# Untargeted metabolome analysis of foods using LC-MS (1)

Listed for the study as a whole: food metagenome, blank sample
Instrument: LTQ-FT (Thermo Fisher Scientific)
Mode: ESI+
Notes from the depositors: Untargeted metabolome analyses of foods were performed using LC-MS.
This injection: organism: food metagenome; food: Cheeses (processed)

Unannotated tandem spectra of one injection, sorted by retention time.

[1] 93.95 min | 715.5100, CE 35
-----
573.508		999
574.574		726
-----

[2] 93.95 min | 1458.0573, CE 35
-----
575.457		410
601.501		418
716.442		361
717.557		41
741.816		176
742.480		999
743.298		45
-----

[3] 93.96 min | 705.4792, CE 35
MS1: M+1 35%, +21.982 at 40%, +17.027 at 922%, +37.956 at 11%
-----
247.242		143
261.300		137
291.232		547
335.117		635
353.129		182
359.234		138
425.226		351
441.251		215
469.271		226
529.100		217
563.494		999
564.531		285
573.127		179
579.249		258
616.446		121
617.375		287
661.293		376
687.681		130
-----

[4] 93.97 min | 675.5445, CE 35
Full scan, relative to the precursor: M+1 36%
-----
657.449		999
658.166		119
-----

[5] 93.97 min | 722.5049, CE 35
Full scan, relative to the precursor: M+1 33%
-----
291.260		53
335.281		41
617.354		42
705.348		999
706.398		364
-----

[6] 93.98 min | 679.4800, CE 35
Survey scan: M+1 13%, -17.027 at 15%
-----
291.168		47
335.115		55
661.289		999
662.334		612
-----

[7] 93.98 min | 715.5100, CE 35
-----
573.560		999
574.603		532
-----

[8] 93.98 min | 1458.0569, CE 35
-----
575.497		470
601.561		643
715.716		67
716.360		556
717.558		45
740.655		49
742.303		999
-----

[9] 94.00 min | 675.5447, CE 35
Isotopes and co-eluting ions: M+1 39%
-----
657.450		999
-----

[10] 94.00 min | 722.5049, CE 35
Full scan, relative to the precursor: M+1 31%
-----
291.301		54
335.066		47
661.451		60
705.317		999
706.437		391
-----

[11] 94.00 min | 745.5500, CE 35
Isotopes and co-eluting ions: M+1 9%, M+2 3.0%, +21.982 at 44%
-----
242.098		79
602.558		248
603.785		331
604.558		999
-----

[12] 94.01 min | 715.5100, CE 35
-----
573.481		999
574.568		664
-----

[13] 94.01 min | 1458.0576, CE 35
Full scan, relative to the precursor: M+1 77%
-----
412.868		60
426.091		215
575.359		75
601.714		999
716.501		684
742.718		277
1131.551		75
1359.820		68
1368.879		376
-----

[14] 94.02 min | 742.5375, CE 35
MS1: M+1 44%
-----
601.493		999
-----

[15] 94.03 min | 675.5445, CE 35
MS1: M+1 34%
-----
657.531		999
-----

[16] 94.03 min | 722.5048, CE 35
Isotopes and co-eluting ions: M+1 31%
-----
291.210		77
335.173		44
661.372		45
705.282		999
706.285		398
-----

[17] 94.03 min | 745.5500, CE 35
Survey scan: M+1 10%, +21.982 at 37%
-----
601.898		68
602.661		313
603.737		215
604.572		999
-----

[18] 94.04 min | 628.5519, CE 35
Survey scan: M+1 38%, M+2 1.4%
-----
355.305		575
356.359		532
383.456		458
384.333		444
523.514		201
524.581		999
611.882		41
-----

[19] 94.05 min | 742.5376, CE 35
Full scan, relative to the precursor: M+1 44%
-----
600.985		202
601.607		999
-----

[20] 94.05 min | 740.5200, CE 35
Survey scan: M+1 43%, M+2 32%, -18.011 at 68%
-----
599.520		999
-----

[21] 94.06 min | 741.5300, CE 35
-----
599.683		430
600.655		999
-----

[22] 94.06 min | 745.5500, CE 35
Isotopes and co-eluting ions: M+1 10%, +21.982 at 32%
-----
601.730		82
602.568		233
603.795		368
604.592		999
-----

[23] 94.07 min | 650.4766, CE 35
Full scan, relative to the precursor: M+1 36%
-----
184.054		863
297.053		81
468.110		51
509.520		999
584.103		43
617.719		53
618.481		157
628.458		145
632.753		163
-----

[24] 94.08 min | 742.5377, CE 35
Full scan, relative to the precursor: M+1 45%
-----
601.505		999
-----

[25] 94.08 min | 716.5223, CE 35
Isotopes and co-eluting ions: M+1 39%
-----
575.475		999
-----

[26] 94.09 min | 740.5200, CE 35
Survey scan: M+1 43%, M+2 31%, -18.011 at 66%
-----
599.523		999
-----

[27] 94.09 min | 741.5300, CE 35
-----
599.584		179
600.596		999
-----

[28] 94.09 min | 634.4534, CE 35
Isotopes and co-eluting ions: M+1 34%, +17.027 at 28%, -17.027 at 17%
-----
291.335		56
491.104		125
529.489		89
545.444		77
573.333		55
617.310		999
-----

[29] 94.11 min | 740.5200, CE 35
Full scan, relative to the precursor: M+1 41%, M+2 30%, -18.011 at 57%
-----
599.610		999
-----

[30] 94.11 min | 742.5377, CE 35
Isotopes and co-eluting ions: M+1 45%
-----
601.625		146
602.563		552
603.541		999
-----

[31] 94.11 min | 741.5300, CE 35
-----
599.486		239
600.599		999
-----

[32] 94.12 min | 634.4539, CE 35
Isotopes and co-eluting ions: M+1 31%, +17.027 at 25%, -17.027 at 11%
-----
491.265		56
617.264		999
-----

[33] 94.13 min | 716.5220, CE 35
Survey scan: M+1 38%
-----
575.464		999
-----

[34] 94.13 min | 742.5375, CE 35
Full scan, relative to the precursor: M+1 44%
-----
601.558		106
602.754		237
603.553		999
-----

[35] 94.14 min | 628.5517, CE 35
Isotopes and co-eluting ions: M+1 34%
-----
327.285		60
355.294		823
383.335		505
523.546		999
611.236		65
-----

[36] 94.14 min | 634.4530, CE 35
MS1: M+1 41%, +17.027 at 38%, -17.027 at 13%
-----
291.241		44
491.383		49
529.409		60
616.565		107
617.329		999
-----

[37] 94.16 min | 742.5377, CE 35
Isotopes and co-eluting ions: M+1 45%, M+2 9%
-----
601.567		962
602.576		999
-----

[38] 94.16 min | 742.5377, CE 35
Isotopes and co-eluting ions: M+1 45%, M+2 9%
-----
601.578		79
602.758		170
603.583		999
-----

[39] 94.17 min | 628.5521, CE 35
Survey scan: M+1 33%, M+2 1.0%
-----
355.396		925
383.352		344
523.564		999
588.737		68
-----

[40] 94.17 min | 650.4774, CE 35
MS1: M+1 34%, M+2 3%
-----
183.962		999
291.147		61
300.302		47
509.537		873
571.979		49
618.459		351
619.442		43
632.483		73
-----

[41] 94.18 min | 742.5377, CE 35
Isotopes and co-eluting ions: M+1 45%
-----
601.589		999
602.540		531
-----

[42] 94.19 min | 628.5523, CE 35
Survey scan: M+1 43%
-----
327.305		75
355.402		811
383.399		518
523.530		999
611.345		51
-----

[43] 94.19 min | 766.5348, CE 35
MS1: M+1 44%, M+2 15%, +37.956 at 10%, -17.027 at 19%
-----
485.334		64
625.480		623
722.151		85
749.384		999
-----

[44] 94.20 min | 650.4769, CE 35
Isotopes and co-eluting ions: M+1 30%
-----
184.046		999
248.126		79
273.969		67
422.658		56
464.749		62
546.662		53
550.934		62
574.288		55
588.196		40
600.365		98
632.369		91
-----

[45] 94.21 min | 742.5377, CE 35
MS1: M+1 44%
-----
601.567		999
602.543		449
-----

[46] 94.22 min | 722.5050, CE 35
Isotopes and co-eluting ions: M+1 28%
-----
291.241		57
335.148		80
364.312		50
579.249		43
661.411		54
705.270		999
-----

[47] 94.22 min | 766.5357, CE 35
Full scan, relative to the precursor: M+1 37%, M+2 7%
-----
291.361		63
305.316		40
341.342		153
486.514		70
555.297		60
623.340		70
625.451		946
722.458		109
723.675		136
749.323		999
-----

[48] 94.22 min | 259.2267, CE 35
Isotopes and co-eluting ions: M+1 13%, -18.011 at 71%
-----
185.072		47
241.187		999
-----

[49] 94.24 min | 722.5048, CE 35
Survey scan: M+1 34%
-----
291.303		59
335.147		53
617.376		47
661.444		51
705.298		999
-----

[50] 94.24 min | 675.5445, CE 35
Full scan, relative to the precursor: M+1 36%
-----
535.468		999
561.544		65
593.945		64
598.362		65
657.744		585
658.568		367
-----

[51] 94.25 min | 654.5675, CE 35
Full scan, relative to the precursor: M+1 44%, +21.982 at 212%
-----
355.294		961
381.439		192
383.329		199
409.380		496
549.543		999
637.409		317
-----

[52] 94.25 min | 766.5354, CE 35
-----
397.320		63
441.208		46
625.024		85
625.674		650
722.501		85
723.652		78
749.349		999
-----

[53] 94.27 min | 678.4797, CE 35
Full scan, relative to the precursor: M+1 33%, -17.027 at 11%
-----
291.191		48
573.251		40
661.319		999
-----

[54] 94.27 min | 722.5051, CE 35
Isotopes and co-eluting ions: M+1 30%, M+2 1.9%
-----
291.233		50
335.109		55
364.249		77
705.306		999
-----

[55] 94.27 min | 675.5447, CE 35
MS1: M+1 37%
-----
280.254		98
315.186		54
331.405		104
535.529		999
572.382		44
588.590		115
598.441		111
609.591		138
622.731		62
625.280		75
626.825		96
657.550		515
658.589		639
-----

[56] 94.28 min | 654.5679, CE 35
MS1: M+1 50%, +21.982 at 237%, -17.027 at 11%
-----
355.366		765
381.306		163
383.368		119
409.374		429
521.635		45
549.471		999
637.345		199
-----

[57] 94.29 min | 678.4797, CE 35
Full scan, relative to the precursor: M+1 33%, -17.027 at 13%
-----
291.255		73
335.059		44
661.316		999
-----

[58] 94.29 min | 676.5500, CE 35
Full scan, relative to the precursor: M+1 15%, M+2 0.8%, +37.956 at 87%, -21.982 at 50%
-----
535.611		999
546.403		75
623.003		50
657.560		421
658.469		633
-----

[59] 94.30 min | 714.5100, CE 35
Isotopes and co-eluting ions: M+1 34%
-----
573.515		999
-----

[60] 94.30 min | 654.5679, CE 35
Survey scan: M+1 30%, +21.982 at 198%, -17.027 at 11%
-----
355.302		651
381.440		113
383.406		147
409.415		322
549.563		999
636.755		43
637.651		174
-----

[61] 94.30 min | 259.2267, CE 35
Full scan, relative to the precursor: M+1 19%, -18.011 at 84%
-----
241.169		999
-----

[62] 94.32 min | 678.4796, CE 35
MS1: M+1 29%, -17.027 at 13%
-----
291.066		42
617.302		41
661.233		999
-----

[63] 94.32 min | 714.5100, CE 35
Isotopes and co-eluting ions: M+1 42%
-----
573.537		999
-----

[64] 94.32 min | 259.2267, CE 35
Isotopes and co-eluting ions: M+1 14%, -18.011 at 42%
-----
142.063		60
173.009		159
174.976		50
184.991		147
188.784		110
224.995		116
231.052		120
241.216		999
-----

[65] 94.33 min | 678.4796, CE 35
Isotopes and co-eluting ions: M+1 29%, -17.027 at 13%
-----
291.186		79
617.314		50
618.374		46
661.383		933
662.314		999
-----

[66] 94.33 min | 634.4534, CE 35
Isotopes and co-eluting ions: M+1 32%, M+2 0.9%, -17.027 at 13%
-----
617.339		864
618.381		999
-----

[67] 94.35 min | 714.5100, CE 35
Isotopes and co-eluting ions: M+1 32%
-----
573.487		999
-----

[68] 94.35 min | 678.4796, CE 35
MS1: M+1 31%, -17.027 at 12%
-----
291.156		55
335.157		43
661.344		999
662.380		467
-----

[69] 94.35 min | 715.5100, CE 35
-----
573.524		999
574.606		382
-----

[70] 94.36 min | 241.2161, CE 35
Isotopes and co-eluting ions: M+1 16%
-----
191.194		294
209.187		999
-----

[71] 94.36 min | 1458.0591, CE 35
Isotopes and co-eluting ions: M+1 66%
-----
715.333		591
716.998		591
739.866		556
741.049		693
742.520		999
1109.118		305
-----

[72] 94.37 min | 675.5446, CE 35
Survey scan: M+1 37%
-----
598.326		89
657.470		999
-----

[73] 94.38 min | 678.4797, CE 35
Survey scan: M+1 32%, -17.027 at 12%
-----
291.255		58
335.154		44
661.310		999
662.338		320
-----

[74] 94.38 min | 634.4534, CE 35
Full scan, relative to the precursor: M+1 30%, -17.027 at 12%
-----
617.317		536
618.379		999
-----
